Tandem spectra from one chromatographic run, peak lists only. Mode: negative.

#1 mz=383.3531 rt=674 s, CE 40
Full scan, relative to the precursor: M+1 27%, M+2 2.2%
99.926 15
110.975 102
116.928 35
178.963 41
215.042 29
215.068 33
335.338 19
337.348 358
383.353 999

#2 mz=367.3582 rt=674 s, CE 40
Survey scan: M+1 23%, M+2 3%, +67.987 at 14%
52.957 10
130.918 12
151.905 11
240.990 11
300.981 41
367.358 999

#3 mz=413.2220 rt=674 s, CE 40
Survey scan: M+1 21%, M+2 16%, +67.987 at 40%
118.967 85
146.962 74
160.978 74
172.978 41
203.152 26
280.111 25
283.267 55
301.002 200
381.201 45
383.212 142
385.233 35
398.189 23
413.223 999

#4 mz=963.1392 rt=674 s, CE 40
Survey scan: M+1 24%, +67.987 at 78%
159.100 140
214.749 999
255.942 151
301.004 511
926.519 157

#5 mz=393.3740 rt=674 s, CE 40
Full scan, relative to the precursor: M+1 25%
63.032 28
101.094 21
108.146 26
188.934 32
301.001 160
393.375 999

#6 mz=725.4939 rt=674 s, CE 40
112.986 397
180.974 97
248.961 130
283.268 340
300.989 999
351.256 411
535.732 115
711.176 271

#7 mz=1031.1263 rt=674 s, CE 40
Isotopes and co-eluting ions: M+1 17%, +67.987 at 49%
300.969 839
301.012 999
372.806 276
983.335 310
991.144 313

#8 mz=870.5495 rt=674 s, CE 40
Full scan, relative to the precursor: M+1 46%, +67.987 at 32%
94.033 200
230.040 223
300.938 272
300.996 999
612.387 256
795.747 263

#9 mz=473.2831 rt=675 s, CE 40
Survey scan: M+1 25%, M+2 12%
102.881 42
132.980 91
136.944 42
205.162 151
219.225 43
268.957 89
300.999 77
457.255 46
473.279 999

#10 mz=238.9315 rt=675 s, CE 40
74.990 57
91.021 68
102.956 399
223.028 999

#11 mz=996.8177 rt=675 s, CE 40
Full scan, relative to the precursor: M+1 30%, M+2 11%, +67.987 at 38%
108.037 247
300.996 999
376.325 196
436.190 218
633.950 282
655.651 281
671.874 263

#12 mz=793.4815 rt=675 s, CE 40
112.985 481
283.267 247
300.992 999
334.706 156
439.764 165
511.498 203
710.667 280

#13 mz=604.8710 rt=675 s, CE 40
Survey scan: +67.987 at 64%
85.100 398
128.112 402
300.977 999
301.016 759
402.456 449

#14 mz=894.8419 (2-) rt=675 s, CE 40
221.646 263
221.667 579
221.688 334
300.986 999
301.034 213
328.435 260
396.625 239
441.794 236
1789.562 294

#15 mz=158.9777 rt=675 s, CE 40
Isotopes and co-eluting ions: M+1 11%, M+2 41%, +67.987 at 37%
70.998 53
86.993 114
102.988 300
114.988 90
130.983 999
158.977 64

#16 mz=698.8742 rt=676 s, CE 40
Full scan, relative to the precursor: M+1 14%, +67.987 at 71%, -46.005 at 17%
62.510 267
86.619 126
88.145 129
139.216 140
169.236 140
176.382 140
212.174 143
220.313 159
268.553 151
300.999 999

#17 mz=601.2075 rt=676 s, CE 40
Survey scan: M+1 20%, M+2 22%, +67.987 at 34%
231.856 137
300.984 999
334.765 147
372.134 146
595.847 148

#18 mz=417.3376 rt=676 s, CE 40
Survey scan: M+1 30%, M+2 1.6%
81.033 210
123.044 762
417.338 999

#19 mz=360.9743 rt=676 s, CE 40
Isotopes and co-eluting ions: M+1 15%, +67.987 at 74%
78.091 69
84.974 77
89.023 999
110.975 98
112.985 91
157.011 889
177.192 77
224.999 74
263.089 76
293.181 90
300.966 129
301.007 335
340.994 83

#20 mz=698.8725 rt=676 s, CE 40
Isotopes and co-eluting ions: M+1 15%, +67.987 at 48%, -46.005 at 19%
50.969 114
53.950 127
228.278 126
300.993 999
391.808 118

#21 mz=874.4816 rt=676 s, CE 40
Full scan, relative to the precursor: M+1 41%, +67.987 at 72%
79.089 154
300.982 999
463.705 165
710.477 400

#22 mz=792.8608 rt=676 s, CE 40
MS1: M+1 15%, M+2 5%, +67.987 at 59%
98.042 322
112.922 325
214.237 292
278.350 297
278.884 314
300.971 977
301.014 999
334.127 301
340.790 281
356.408 290
432.092 268
607.419 354
656.563 367
710.312 499

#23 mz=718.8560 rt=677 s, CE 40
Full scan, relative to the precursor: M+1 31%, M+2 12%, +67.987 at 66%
255.235 288
300.960 355
301.004 999
336.341 187
710.131 235

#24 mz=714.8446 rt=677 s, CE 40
58.929 266
59.013 999
71.013 509
89.024 371
119.034 263
237.742 294
255.235 344
279.234 332
300.985 737
402.861 322
444.006 294
453.871 261
542.231 287

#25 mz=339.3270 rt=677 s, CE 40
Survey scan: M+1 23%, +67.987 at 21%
105.957 29
134.977 41
183.013 79
191.093 31
271.233 33
278.991 38
300.962 67
301.005 181
304.748 32
339.327 999

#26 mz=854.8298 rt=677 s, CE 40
176.788 70
214.181 170
214.206 999
301.008 227
369.029 80
807.406 81

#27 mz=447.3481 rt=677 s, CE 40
146.960 416
174.955 999
242.943 413
300.999 102
310.937 61
447.345 233

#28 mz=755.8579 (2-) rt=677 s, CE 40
119.284 126
152.994 175
214.614 999
214.640 393
278.221 119
279.231 217
280.236 196
295.228 348
296.231 155
300.973 251
301.012 228
462.325 111
562.894 126
1431.238 163

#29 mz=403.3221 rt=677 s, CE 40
79.090 44
100.933 170
101.917 51
112.985 76
115.920 350
130.943 544
198.933 156
200.062 46
248.787 43
274.280 53
300.991 389
361.353 122
401.313 50
403.323 999

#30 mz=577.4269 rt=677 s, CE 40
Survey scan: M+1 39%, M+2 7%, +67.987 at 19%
78.958 17
105.034 44
133.029 377
146.962 23
160.017 17
174.955 30
177.019 45
193.050 18
248.755 16
300.964 25
301.007 78
304.914 25
562.405 195
577.427 999

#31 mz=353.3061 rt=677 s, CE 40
96.960 57
120.953 41
120.962 55
130.984 36
148.958 96
158.979 38
216.943 110
284.935 34
285.275 101
300.969 95
301.012 104
307.301 371
309.284 35
353.306 999

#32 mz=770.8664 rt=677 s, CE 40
168.093 128
178.016 111
215.894 999
279.238 335
281.251 117
300.975 195
301.008 183
612.595 118

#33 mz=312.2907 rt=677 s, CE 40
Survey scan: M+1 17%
103.037 57
107.956 51
146.962 156
147.965 135
174.958 167
175.961 202
296.979 64
301.001 628
312.291 999

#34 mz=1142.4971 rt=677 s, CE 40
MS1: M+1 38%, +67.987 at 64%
112.985 113
130.048 105
168.795 97
213.979 588
214.005 999
300.999 370
330.381 111
1130.179 122

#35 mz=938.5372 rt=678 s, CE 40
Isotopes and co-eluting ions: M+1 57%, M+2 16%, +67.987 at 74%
101.997 111
112.985 265
124.963 139
187.973 137
300.962 251
301.005 999
387.970 145
711.014 335

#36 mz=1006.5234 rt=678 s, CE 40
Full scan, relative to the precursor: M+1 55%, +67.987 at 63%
89.120 106
112.985 254
129.895 104
215.930 160
215.955 999
300.976 214
301.009 207

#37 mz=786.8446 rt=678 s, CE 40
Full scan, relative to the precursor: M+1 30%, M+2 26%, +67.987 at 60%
167.854 145
237.233 193
266.047 154
292.341 146
300.974 999
301.016 431
363.662 152
366.191 189
459.402 145
468.333 161
710.137 472

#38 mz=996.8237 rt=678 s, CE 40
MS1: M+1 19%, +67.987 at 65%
300.973 999
301.016 559
429.696 292
709.510 558

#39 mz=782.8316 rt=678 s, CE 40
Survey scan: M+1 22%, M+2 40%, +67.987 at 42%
107.114 130
275.815 145
300.987 999
329.788 125
709.576 313

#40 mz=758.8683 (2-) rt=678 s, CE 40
112.984 87
152.995 469
221.654 79
221.676 99
255.202 49
255.233 999
279.233 322
300.970 79
301.026 76
391.225 137
409.234 60
671.465 559
712.540 211
1460.025 49

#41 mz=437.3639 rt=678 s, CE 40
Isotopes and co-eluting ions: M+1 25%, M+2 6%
78.958 49
112.985 38
136.932 33
152.997 89
164.928 55
174.958 32
300.996 202
393.374 693
437.363 999

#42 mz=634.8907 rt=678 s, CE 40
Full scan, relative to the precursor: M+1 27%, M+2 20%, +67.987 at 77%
62.502 287
62.505 184
68.857 148
81.530 158
92.797 151
114.381 156
155.682 177
158.978 253
266.535 181
300.978 999
311.508 209
469.948 195

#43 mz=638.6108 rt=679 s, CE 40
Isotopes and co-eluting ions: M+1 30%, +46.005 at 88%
121.863 111
267.236 140
269.904 124
300.997 653
339.330 224
380.361 196
382.373 252
638.609 999

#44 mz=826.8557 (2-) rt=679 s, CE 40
124.736 168
140.428 186
221.663 396
221.685 360
228.569 211
279.232 999
294.992 205
300.934 186
300.996 649
543.423 186
766.543 748

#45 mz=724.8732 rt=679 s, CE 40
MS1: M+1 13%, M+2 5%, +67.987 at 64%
112.986 518
225.898 137
248.963 156
300.993 999
316.954 177
365.778 140
393.855 140
476.749 154
547.034 132
583.922 150
604.293 146
710.576 263

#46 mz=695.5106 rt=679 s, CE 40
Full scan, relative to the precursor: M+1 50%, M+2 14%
72.016 56
78.958 342
92.879 73
96.969 63
152.995 345
185.907 57
279.233 999
301.004 76
343.830 56
407.983 55
415.233 263
433.240 101

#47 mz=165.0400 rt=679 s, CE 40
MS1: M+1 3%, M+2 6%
74.990 65
136.932 43
149.009 999
165.040 313

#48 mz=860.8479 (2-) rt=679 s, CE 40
152.994 189
241.011 244
276.199 197
279.233 343
280.236 523
281.242 266
300.985 999
499.332 171
520.905 190
710.625 262
800.551 289
989.596 176
1085.833 208
1129.401 192

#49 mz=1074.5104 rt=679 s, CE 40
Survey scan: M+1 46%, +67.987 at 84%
112.985 156
213.130 89
215.865 999
300.975 163
301.009 156
628.460 101

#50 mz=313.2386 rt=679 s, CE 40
74.990 265
91.021 999
93.001 70
99.081 45
115.921 56
129.092 99
130.944 47
183.138 161
264.990 42
295.229 51
300.975 150
301.017 52
313.239 536

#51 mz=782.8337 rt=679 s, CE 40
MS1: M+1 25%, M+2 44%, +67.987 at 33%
117.996 88
159.078 113
300.996 999
375.925 111
429.343 107
476.266 112
710.307 236
710.437 115

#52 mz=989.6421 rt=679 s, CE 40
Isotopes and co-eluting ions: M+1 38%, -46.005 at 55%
116.770 352
129.553 365
150.603 323
208.712 315
221.665 738
221.686 485
300.973 999
301.025 597
304.495 355

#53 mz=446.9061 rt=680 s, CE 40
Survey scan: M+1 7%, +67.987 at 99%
146.960 415
174.955 999
215.974 100
216.000 44
242.944 482
300.997 45
310.937 63

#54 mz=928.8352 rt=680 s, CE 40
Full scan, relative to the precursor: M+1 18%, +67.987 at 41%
88.940 389
189.971 428
300.975 999
328.850 497
369.190 518

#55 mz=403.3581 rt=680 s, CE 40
57.062 64
63.947 69
100.933 262
105.017 63
115.920 636
130.943 999
150.052 77
159.084 78
198.933 222
241.851 65
277.128 69
300.973 295
301.017 152
361.352 113

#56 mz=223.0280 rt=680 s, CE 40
74.990 76
93.000 26
149.009 75
206.997 42
215.097 9
215.123 6
223.028 999

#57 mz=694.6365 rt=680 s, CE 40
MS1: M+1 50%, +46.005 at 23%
68.883 63
78.959 73
213.991 999
279.235 75
300.973 152
361.319 69
390.775 74
397.376 89
694.636 502

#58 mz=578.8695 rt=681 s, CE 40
102.956 999
105.034 123
112.985 414
133.030 650
134.034 202
167.820 84
170.945 134
214.945 372
214.972 467
238.931 543
253.258 97
300.994 256
306.920 423
563.407 547

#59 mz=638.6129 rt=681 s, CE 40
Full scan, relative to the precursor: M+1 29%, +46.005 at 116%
76.928 133
92.044 136
145.825 138
205.757 150
267.236 170
301.002 950
338.350 133
339.330 169
354.841 151
382.377 173
638.612 999

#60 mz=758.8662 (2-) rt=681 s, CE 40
136.693 65
152.995 427
155.976 60
214.560 999
255.233 959
279.234 260
284.398 70
301.002 203
671.467 566
712.546 96
871.438 74

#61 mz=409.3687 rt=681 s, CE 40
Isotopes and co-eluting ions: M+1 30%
54.951 38
68.066 41
78.958 44
118.104 34
130.983 82
152.996 64
158.978 177
272.963 131
300.989 75
363.364 296
365.347 78
409.371 999

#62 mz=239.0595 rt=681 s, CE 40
74.990 49
91.021 76
102.956 178
223.028 999

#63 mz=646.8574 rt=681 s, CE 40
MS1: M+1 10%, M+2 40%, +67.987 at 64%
300.987 999
449.328 289
453.021 332
578.440 874

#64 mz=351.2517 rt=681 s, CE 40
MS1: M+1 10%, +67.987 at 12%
119.144 61
231.188 82
283.264 999
300.970 278
301.013 261
351.251 678

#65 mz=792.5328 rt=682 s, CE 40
57.373 189
60.217 172
62.532 282
62.536 410
100.572 180
108.277 169
113.666 179
123.184 212
149.441 195
179.302 185
300.971 999
301.015 699
709.436 450

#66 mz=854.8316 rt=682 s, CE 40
69.029 100
89.905 91
159.102 105
215.940 999
300.991 250
496.869 95
852.914 114

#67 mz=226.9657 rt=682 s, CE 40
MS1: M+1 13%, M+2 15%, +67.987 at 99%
70.998 46
86.993 79
102.988 134
114.988 208
130.983 833
158.978 999

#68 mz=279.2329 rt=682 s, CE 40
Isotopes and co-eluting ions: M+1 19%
136.932 7
214.159 75
214.184 13
218.988 6
238.996 8
259.003 6
279.233 999

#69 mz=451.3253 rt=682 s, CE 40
68.035 47
110.975 420
150.956 67
178.949 108
178.965 173
301.002 215
323.174 98
337.188 116
451.325 999

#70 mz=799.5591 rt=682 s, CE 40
58.216 154
62.504 261
62.508 298
74.495 205
78.152 160
103.289 169
236.763 189
300.979 999
301.020 406

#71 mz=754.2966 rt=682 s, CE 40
78.958 696
279.236 999
295.228 600
300.952 485
301.007 722
306.301 382
380.715 343
412.787 326
465.350 324
651.238 405

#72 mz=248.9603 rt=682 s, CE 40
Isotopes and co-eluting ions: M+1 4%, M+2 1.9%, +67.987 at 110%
112.984 999

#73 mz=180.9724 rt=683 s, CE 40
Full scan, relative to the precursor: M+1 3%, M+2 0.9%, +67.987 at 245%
112.984 999
149.009 81

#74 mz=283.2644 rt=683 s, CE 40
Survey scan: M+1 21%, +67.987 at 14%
109.057 7
262.996 12
278.311 7
283.264 999

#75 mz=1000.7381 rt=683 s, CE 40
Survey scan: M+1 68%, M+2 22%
78.959 149
216.020 361
279.233 999
300.972 70
301.006 42
1000.737 665

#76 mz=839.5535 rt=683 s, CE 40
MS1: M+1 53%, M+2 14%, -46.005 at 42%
279.238 311
296.700 270
300.967 500
301.009 999

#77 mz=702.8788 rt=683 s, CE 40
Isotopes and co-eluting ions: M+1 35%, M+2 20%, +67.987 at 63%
147.996 165
298.181 164
301.001 999
563.572 169

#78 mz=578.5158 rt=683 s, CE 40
102.956 650
112.985 210
133.029 600
134.034 228
213.845 972
213.871 999
238.935 362
267.236 432
279.236 302
300.973 293
306.924 406
322.277 259
334.281 339
563.414 455

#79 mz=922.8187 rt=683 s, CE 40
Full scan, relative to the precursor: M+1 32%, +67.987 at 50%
101.873 487
139.917 514
300.973 999
301.012 971
318.332 481
393.120 486
589.035 626

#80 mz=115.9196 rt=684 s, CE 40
59.588 67
62.538 211
68.862 77
75.397 69
86.861 80
99.926 217
115.920 999

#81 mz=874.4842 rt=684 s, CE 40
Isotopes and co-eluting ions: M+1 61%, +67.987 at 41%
62.459 95
62.462 96
68.413 68
109.602 74
114.651 70
144.331 76
169.720 88
213.407 485
213.433 999
248.712 72
300.971 237
301.013 131
327.415 88
509.129 75

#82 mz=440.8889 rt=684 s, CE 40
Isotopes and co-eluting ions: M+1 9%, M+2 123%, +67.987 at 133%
118.966 71
146.960 611
158.979 48
174.955 999
300.964 52
301.005 156
304.914 841

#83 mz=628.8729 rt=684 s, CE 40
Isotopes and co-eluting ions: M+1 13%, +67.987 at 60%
279.752 210
300.966 644
301.009 999
365.247 189
509.819 198

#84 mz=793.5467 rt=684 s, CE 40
108.898 90
116.023 93
155.863 112
279.238 292
300.984 999
346.882 102
487.365 100
689.537 104
712.022 148
712.159 238

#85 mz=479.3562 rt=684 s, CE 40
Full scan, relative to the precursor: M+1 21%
88.098 47
206.900 116
216.144 406
238.902 57
253.257 153
300.979 122
337.189 82
479.363 999

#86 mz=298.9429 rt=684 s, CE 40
79.957 137
89.990 48
98.955 74
138.040 40
149.010 120
150.989 92
151.006 69
208.977 70
259.003 58
278.990 72
282.994 234
298.947 999

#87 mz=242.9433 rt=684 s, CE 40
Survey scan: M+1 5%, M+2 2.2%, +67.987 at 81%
118.965 155
146.960 757
174.955 999

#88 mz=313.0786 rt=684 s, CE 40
74.990 242
91.021 999
93.001 71
115.921 50
146.962 100
174.958 107
176.961 145
301.001 168

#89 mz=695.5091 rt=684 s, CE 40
78.958 426
87.908 72
129.962 79
152.997 303
153.110 80
159.124 92
194.223 78
201.968 88
214.927 999
279.233 696
300.985 280
355.363 80
415.233 308
625.048 94

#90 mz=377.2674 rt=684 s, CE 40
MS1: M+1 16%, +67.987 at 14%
104.953 257
110.976 120
112.985 60
172.941 51
174.957 51
214.983 358
240.936 122
300.984 91
308.913 44
309.280 999
377.268 643

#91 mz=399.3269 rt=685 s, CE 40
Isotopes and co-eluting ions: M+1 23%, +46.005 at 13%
61.065 33
92.929 76
101.120 32
116.133 37
194.926 72
244.987 41
262.940 102
262.997 109
292.116 36
300.998 161
330.983 63
353.798 37
399.328 999

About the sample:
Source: Triticum aestivum
Mass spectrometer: Thermo Q Exactive HF-X Orbitrap
Extract: 80% methanol
Material: grain
Method: negative polarity, C18
Strain: Zhengmai 7698
Sample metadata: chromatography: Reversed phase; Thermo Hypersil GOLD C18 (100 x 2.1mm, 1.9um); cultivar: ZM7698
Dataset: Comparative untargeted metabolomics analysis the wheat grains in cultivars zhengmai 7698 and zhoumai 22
